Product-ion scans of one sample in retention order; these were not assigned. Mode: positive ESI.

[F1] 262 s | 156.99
53.940 3
72.938 4
74.938 29
78.997 6
92.948 10
97.008 17
106.992 39
110.071 3
113.964 4
114.965 3
115.964 100
125.002 61
126.955 4
133.950 2
133.974 25

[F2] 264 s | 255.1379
67.055 6
69.070 18
72.081 19
81.070 8
105.070 10
143.085 15
157.101 44
171.080 29
171.117 9
172.087 9
173.096 14
183.080 7
185.096 64
197.096 14
198.104 20
199.111 14
199.148 13
209.133 7
212.119 58
213.123 6
227.143 100
228.146 12

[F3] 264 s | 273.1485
69.070 32
105.070 9
119.049 6
143.085 16
145.101 7
157.101 36
171.080 24
171.117 7
172.087 6
173.096 29
185.096 59
197.096 8
198.104 13
199.075 13
199.112 12
199.147 11
212.119 41
217.086 57
227.143 100
228.146 12
255.139 7
273.147 15

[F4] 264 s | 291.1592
69.070 3
163.039 100
164.042 6
177.054 12
189.091 13
217.086 6
219.101 8
242.248 7
291.158 3

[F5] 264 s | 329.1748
64.023 59
64.027 22
67.055 10
97.065 15
121.101 11
199.112 14
209.095 22
213.091 13
215.106 40
227.106 41
239.143 11
243.101 72
251.107 31
251.142 46
265.158 41
269.153 66
275.143 28
278.130 31
283.169 35
293.153 66
311.164 29
329.173 100

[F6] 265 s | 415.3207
64.018 57
81.070 36
95.086 68
107.086 59
109.101 47
119.085 62
121.102 52
133.101 68
135.117 66
147.117 41
149.133 33
159.117 51
173.132 67
175.148 59
177.127 56
187.148 52
189.163 64
201.163 36
255.211 63
273.220 46
379.299 100
415.322 39

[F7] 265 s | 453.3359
81.070 43
93.070 47
95.086 100
107.086 77
109.101 58
119.085 60
121.101 69
123.117 36
133.101 63
135.117 51
145.101 47
147.117 66
157.101 41
159.117 65
161.132 47
171.117 34
173.133 57
175.147 44
185.133 34
187.147 47
199.148 44
201.164 57

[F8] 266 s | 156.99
53.940 3
72.938 4
74.938 29
78.997 7
92.948 9
97.008 16
106.992 37
110.071 3
113.964 3
114.966 3
115.964 100
125.003 51
126.955 4
133.950 2
133.975 23

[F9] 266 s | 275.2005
55.055 36
67.055 43
79.055 38
81.070 34
85.065 21
91.055 40
93.070 41
95.086 28
105.070 61
107.049 44
107.086 42
109.101 21
119.086 64
131.085 26
133.101 67
145.101 26
147.117 60
149.096 49
159.117 29
161.132 23
173.132 24
275.200 100

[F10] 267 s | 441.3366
81.070 66
85.065 71
95.086 100
107.086 74
109.101 91
119.086 60
121.065 71
121.101 86
123.117 42
133.101 62
135.117 60
145.101 55
147.117 73
149.133 40
159.117 63
161.133 63
163.148 38
173.133 50
175.148 37
187.148 47
201.163 39
205.158 35

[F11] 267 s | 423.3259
81.070 51
85.065 84
93.070 50
95.086 100
107.086 87
109.101 99
119.086 72
121.101 76
123.117 56
133.101 82
135.117 57
145.101 56
147.117 64
149.133 55
159.117 70
161.133 57
173.132 46
175.148 43
187.148 84
201.164 56
405.315 47
423.324 72

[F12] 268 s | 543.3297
101.912 1
114.091 1
116.080 1
250.036 1
430.231 1
507.302 1
525.319 26
526.321 4
543.329 100

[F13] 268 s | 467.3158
81.070 29
95.086 55
105.070 26
107.086 58
109.101 88
119.086 38
121.101 47
133.101 31
135.081 25
135.117 30
145.101 51
147.117 64
149.132 24
159.117 43
161.096 37
187.075 45
187.148 49
205.086 100
205.160 30
219.138 31
247.132 54
449.308 28

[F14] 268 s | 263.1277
95.086 5
159.081 7
163.039 7
165.055 13
171.080 5
175.075 7
175.111 16
181.101 8
183.081 7
185.096 97
186.099 10
187.075 61
188.079 6
199.112 54
200.115 7
203.107 23
209.096 59
210.099 6
212.083 13
227.106 100
228.109 12
245.117 16

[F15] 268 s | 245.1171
159.081 10
161.059 9
165.055 7
171.080 11
171.116 6
173.060 6
175.075 6
175.111 19
181.101 9
184.088 8
185.096 97
186.099 9
187.075 62
199.111 68
200.115 8
203.106 24
209.096 77
210.100 8
212.083 23
227.106 100
228.110 11
245.116 22

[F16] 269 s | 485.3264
81.070 41
93.070 31
95.086 77
107.086 74
109.101 100
119.086 41
121.101 43
133.101 36
135.080 66
135.117 36
145.101 55
147.117 76
159.117 35
161.096 45
177.091 88
187.148 62
201.163 48
203.179 31
205.086 66
205.159 35
219.138 52
247.132 31

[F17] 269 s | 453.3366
95.086 87
97.102 41
107.086 81
109.101 80
119.086 81
121.101 100
123.117 41
133.101 87
135.117 65
145.101 43
147.117 82
157.101 61
159.117 87
161.132 56
171.116 39
173.132 67
175.148 71
187.148 53
189.163 42
199.148 48
201.163 41
213.164 42

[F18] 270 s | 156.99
53.940 3
72.938 3
74.938 30
78.997 6
92.948 11
97.008 18
106.992 39
110.072 3
113.964 3
114.966 3
115.964 100
116.973 3
125.003 62
126.955 4
133.951 2
133.975 23

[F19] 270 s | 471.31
81.070 48
93.070 40
95.086 89
105.070 43
107.086 80
109.101 76
119.086 76
121.101 96
133.101 83
135.117 59
145.101 50
147.117 77
149.132 40
157.101 42
159.117 100
161.132 73
171.116 45
173.132 55
175.148 45
187.148 76
199.148 43
201.164 55

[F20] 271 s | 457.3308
81.070 54
95.086 79
107.086 98
109.101 83
119.085 68
121.101 100
133.101 59
135.117 61
145.101 57
147.116 63
149.132 62
159.117 87
161.132 68
173.132 62
175.148 72
177.127 73
185.133 52
187.148 98
189.163 50
203.143 97
421.308 67
457.332 59

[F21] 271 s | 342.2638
55.055 47
63.898 7
67.055 14
71.050 13
81.070 19
83.086 100
85.065 17
93.070 19
95.049 63
95.086 21
98.060 32
100.112 20
105.070 7
107.086 28
109.101 17
118.123 19
121.101 7
123.044 7
123.117 9
147.117 10
151.112 12
165.127 11

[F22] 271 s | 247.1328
151.075 12
165.091 16
172.088 8
174.067 13
177.091 10
183.080 10
184.088 41
185.096 13
186.104 47
188.083 62
189.091 53
200.083 36
201.090 19
202.099 87
203.106 44
215.106 100
216.110 14
217.122 94
218.126 11
224.927 12
229.122 8
247.133 9

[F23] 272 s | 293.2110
55.055 30
67.055 34
69.070 47
71.086 82
79.055 40
81.070 48
83.086 43
91.055 26
93.070 54
95.049 56
95.086 47
99.081 38
105.070 26
107.049 67
107.086 32
133.101 28
145.101 30
151.112 100
159.117 26
161.096 36
163.111 66
177.127 55

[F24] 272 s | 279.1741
67.055 11
81.070 12
95.086 11
149.023 21
195.117 45
211.111 100
218.109 18
219.117 32
220.124 10
221.097 27
221.132 47
223.111 92
231.116 15
235.148 43
236.120 17
237.127 49
237.163 20
246.140 28
251.143 15
261.163 78
262.166 10
279.174 50

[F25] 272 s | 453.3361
81.070 42
83.086 45
93.070 46
95.086 88
107.086 66
109.101 75
119.086 86
121.101 93
123.117 48
133.101 100
135.117 69
145.101 62
147.117 85
159.117 71
161.133 47
171.117 42
173.132 70
175.148 54
185.133 49
187.148 57
189.164 48
199.148 44

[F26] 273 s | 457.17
131.049 18
141.070 3
169.065 4
183.081 3
186.067 4
201.091 32
202.094 3
203.143 2
229.086 100
230.089 9

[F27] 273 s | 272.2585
57.071 15
58.066 32
71.086 10
85.102 5
102.055 1
104.071 55
105.075 1
272.258 100

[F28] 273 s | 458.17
131.049 21
132.052 3
141.070 3
169.065 4
183.080 3
186.068 5
197.060 2
201.091 35
202.094 8
211.075 2
229.086 100
230.089 26

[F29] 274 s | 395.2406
95.086 3
98.097 100
99.100 3
133.101 4
161.133 4
182.154 17
195.099 13
311.117 51
312.121 6
335.219 14
395.241 25

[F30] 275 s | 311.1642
57.070 2
95.086 5
98.097 6
169.101 12
197.096 30
198.099 2
209.096 8
209.117 5
221.096 2
223.111 4
225.091 100
226.094 9
237.092 2
239.106 3
293.153 3

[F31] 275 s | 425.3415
81.070 46
85.065 79
95.086 100
107.086 63
109.101 92
119.086 44
121.101 66
123.117 43
133.101 60
135.117 53
145.101 35
147.116 42
149.132 41
159.117 46
161.132 41
163.148 35
173.132 34
175.148 48
177.164 36
187.148 41
201.163 63
203.179 37

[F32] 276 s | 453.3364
81.070 53
95.086 90
107.086 82
109.101 94
119.086 77
121.101 100
123.117 45
133.101 71
135.117 54
145.101 50
147.117 67
149.132 38
159.117 70
161.132 50
173.132 45
175.148 54
187.148 56
189.164 66
199.148 43
201.164 78
213.163 42
215.179 35

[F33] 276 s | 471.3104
81.070 44
93.070 40
95.086 64
107.086 78
109.101 100
119.086 74
121.101 95
123.117 44
133.101 63
135.117 41
145.101 52
147.117 52
149.133 34
157.101 31
159.117 60
161.132 43
173.133 58
175.148 33
185.132 29
187.148 47
201.163 33
205.159 28

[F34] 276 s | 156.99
53.940 3
63.898 2
72.938 3
74.938 29
78.997 5
92.948 10
97.008 16
106.992 32
110.072 3
113.964 3
114.966 3
115.964 100
125.003 53
126.955 4
133.975 22

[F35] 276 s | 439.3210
81.070 34
85.065 45
95.086 100
107.086 76
109.101 72
119.086 54
121.065 39
121.101 89
123.117 34
133.101 57
135.117 62
147.117 65
149.132 38
159.117 68
161.132 65
173.132 60
175.148 44
185.132 39
187.148 55
189.163 36
201.164 48
259.169 44

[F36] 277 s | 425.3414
81.070 56
93.070 38
95.086 100
107.086 69
109.101 81
119.086 45
121.101 71
123.117 43
133.101 43
135.117 51
145.101 28
147.117 48
149.132 42
159.117 40
161.132 46
163.147 33
171.137 27
173.133 27
175.148 34
189.164 27
201.163 32
203.179 42

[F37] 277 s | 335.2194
63.934 52
63.938 36
95.086 9
123.116 6
335.218 100

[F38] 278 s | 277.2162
67.055 61
69.070 36
71.086 70
79.055 54
81.070 65
91.055 26
93.070 100
95.086 55
99.081 40
105.070 26
107.086 69
109.101 30
119.085 34
121.101 55
133.101 35
135.117 53
141.127 24
145.101 28
147.117 28
149.132 31
163.111 44
277.216 47

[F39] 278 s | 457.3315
63.889 11
63.893 18
81.070 15
95.086 26
107.086 23
109.101 21
119.085 15
121.101 23
131.049 20
133.101 24
135.117 14
145.101 15
147.117 19
149.133 12
159.117 13
161.133 18
173.132 15
175.148 14
187.148 13
201.091 34
229.086 100
230.089 12

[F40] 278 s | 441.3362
81.070 53
85.065 44
93.070 33
95.086 82
107.086 78
109.101 78
119.086 61
121.101 100
123.117 38
133.101 78
135.117 47
145.101 47
147.117 67
149.132 33
159.117 56
161.133 68
173.133 48
175.148 50
185.133 28
187.148 48
189.164 27
201.164 31

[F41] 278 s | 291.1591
69.070 27
81.070 4
93.070 4
105.070 4
119.049 9
135.080 4
145.101 12
155.086 7
159.044 5
161.059 9
163.039 8
173.096 28
177.055 5
183.080 10
189.091 5
201.091 100
202.095 8
203.070 12
241.122 8
245.154 6
257.153 9
259.132 14

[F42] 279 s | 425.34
81.070 53
95.086 100
105.070 38
107.086 72
109.101 79
119.086 45
121.101 57
123.117 41
133.101 67
135.117 77
147.117 55
149.133 34
159.117 34
161.132 53
163.149 35
173.132 40
175.148 33
177.164 31
187.148 48
189.164 39
201.164 30
203.179 32

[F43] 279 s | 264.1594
57.071 17
93.034 5
95.049 21
111.044 10
123.044 98
124.047 4
149.023 23
166.050 100
167.053 5
264.159 15

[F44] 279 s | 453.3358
63.899 59
81.070 56
93.070 45
95.086 100
105.070 40
107.086 85
109.101 90
119.086 76
121.101 87
133.101 91
135.117 58
145.101 54
147.117 60
159.117 89
161.132 72
171.117 47
173.132 84
175.148 49
185.133 43
187.148 62
189.163 48
201.163 58

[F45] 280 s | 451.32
81.070 42
95.086 63
107.086 55
109.102 72
119.086 82
121.101 96
133.101 90
135.117 55
145.101 57
147.117 78
159.117 100
161.132 66
171.117 46
173.132 91
175.148 46
185.132 48
187.148 75
189.127 40
199.148 61
201.163 51
213.164 47
433.314 45

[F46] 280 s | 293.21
55.055 30
57.071 29
67.055 46
69.071 38
79.055 36
81.070 100
83.086 30
91.055 32
93.070 43
95.049 68
95.086 45
105.070 37
107.086 43
109.065 37
109.101 41
119.086 43
121.101 32
133.101 39
137.096 62
149.096 32
151.112 60
275.200 33

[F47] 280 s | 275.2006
55.055 25
67.055 31
69.070 25
79.055 25
81.070 57
91.054 41
93.070 45
95.086 32
105.070 85
107.086 39
119.086 82
121.101 30
131.085 26
133.101 94
135.117 19
145.101 28
147.117 78
149.096 22
159.117 28
161.132 25
173.132 19
275.200 100

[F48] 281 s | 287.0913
257.044 94
258.047 9
272.067 66
273.072 7
287.091 100

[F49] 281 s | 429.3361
81.070 28
93.070 21
95.086 48
107.086 27
109.101 33
121.101 31
123.117 66
133.101 24
135.117 22
147.117 21
159.117 17
161.132 24
175.148 19
187.148 20
189.164 29
199.148 17
217.195 70
227.179 71
245.153 19
245.190 54
255.174 22
273.184 100

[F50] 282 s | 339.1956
81.070 12
93.070 12
95.086 6
107.086 10
111.080 3
119.086 4
123.117 8
133.101 7
137.096 3
145.101 6
151.112 7
155.086 3
173.096 77
183.081 8
185.096 3
187.112 7
199.112 9
201.091 100
202.094 8
225.127 7
237.127 3
293.191 6

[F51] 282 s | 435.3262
81.070 58
93.070 40
95.086 75
107.086 58
109.102 63
119.085 64
121.101 61
133.101 79
137.096 53
145.101 46
147.117 54
149.096 52
159.117 63
161.133 49
171.117 46
173.132 58
185.132 43
187.149 51
199.148 50
201.163 40
213.164 48
435.326 100

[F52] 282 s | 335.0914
64.008 7
135.044 100
145.028 9
147.044 6
159.044 8
160.052 45
161.060 19
163.039 24
175.039 42
185.060 14
219.080 35
247.075 40
249.091 14
259.075 15
275.070 32
277.086 47
287.070 11
305.081 41
306.087 13
307.096 6
317.081 38
335.091 12

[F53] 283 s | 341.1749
105.070 6
121.065 12
131.049 11
133.065 61
136.052 10
137.060 100
138.063 5
145.065 5
146.073 6
147.080 14
150.068 5
151.075 97
152.078 4
163.075 20
165.091 18
177.091 76
178.094 5
189.091 9
191.107 4
201.091 8
203.107 4
326.151 19

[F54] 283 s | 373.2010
63.923 11
63.927 6
105.070 3
121.065 12
131.049 5
133.065 28
136.052 4
137.060 100
147.080 9
150.067 2
151.075 87
152.083 9
163.076 8
165.091 11
175.075 7
177.091 34
188.083 4
189.091 31
190.095 6
202.098 3
203.107 16
326.152 3

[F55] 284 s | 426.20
81.070 2
95.086 4
107.086 4
109.102 4
119.085 2
121.101 4
123.117 3
133.101 3
135.117 3
139.073 14
145.101 2
147.117 3
159.042 100
159.117 3
160.045 5
161.132 3
173.132 2
187.148 3
201.164 3
259.130 11
411.177 4

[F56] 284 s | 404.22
63.904 29
63.908 10
121.065 25
137.060 65
138.068 24
151.075 65
152.083 32
157.065 12
159.080 6
163.075 12
164.082 12
165.091 6
174.068 6
175.076 30
176.083 6
177.091 13
188.083 19
189.091 100
190.096 14
201.091 11
202.098 14
203.107 65

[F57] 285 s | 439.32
81.070 41
85.065 92
95.086 82
107.086 77
109.101 78
119.086 67
121.101 66
133.101 70
135.081 48
135.117 55
137.096 100
145.101 50
147.117 60
149.096 51
159.117 56
161.132 61
173.132 72
175.148 50
185.133 38
187.148 42
201.164 39
203.143 42

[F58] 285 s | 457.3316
81.070 58
85.065 50
93.070 37
95.086 83
105.070 48
107.086 83
109.102 98
119.086 93
121.101 83
123.117 43
133.101 100
135.117 70
137.096 64
145.101 44
147.117 83
149.132 42
159.117 78
161.133 67
173.132 54
175.148 74
187.148 68
189.164 35

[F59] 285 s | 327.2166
55.055 12
67.055 25
69.070 15
71.086 23
79.055 18
81.034 11
81.070 13
83.050 30
83.086 25
89.060 7
91.055 17
93.070 26
95.086 19
99.081 20
105.070 20
107.086 14
109.102 12
119.086 20
133.101 12
147.117 53
151.111 36
153.127 100

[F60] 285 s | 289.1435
63.940 3
63.944 3
157.101 6
159.080 3
171.081 4
185.096 20
187.112 6
199.075 3
201.091 3
203.107 2
211.112 3
215.107 9
227.143 13
229.087 5
229.122 10
231.101 3
239.106 7
243.138 28
244.141 3
257.117 100
258.121 10
289.143 3

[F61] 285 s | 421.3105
85.065 86
95.086 75
107.086 54
119.086 62
121.101 68
133.101 100
135.080 52
137.096 73
145.101 74
147.117 53
149.096 83
159.117 76
161.132 69
173.133 84
175.148 55
185.132 50
187.148 55
189.127 51
199.148 51
201.127 48
203.143 51
421.307 82

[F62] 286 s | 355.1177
131.049 17
135.044 100
136.047 6
161.060 11
173.060 4
231.080 2
261.091 6
289.086 4

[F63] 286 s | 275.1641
69.070 17
81.070 3
105.070 5
119.049 8
119.086 3
133.102 3
145.101 12
147.044 4
155.085 6
161.060 7
165.055 6
173.096 24
175.112 3
183.080 8
191.107 3
201.091 100
202.094 9
203.107 25
219.101 39
220.105 3
257.153 7
275.164 26

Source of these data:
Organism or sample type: Euphorbiaceae
Acquired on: Q-Exactive Plus
Preparation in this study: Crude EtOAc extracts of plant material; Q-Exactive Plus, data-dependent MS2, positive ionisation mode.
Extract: ethyl acetate
Material: plant crude extract
Setting: New Caledonia
Method: Q-Exactive Plus, ddMS2, positive mode
Title: New Caledonian Euphorbiaceae part1
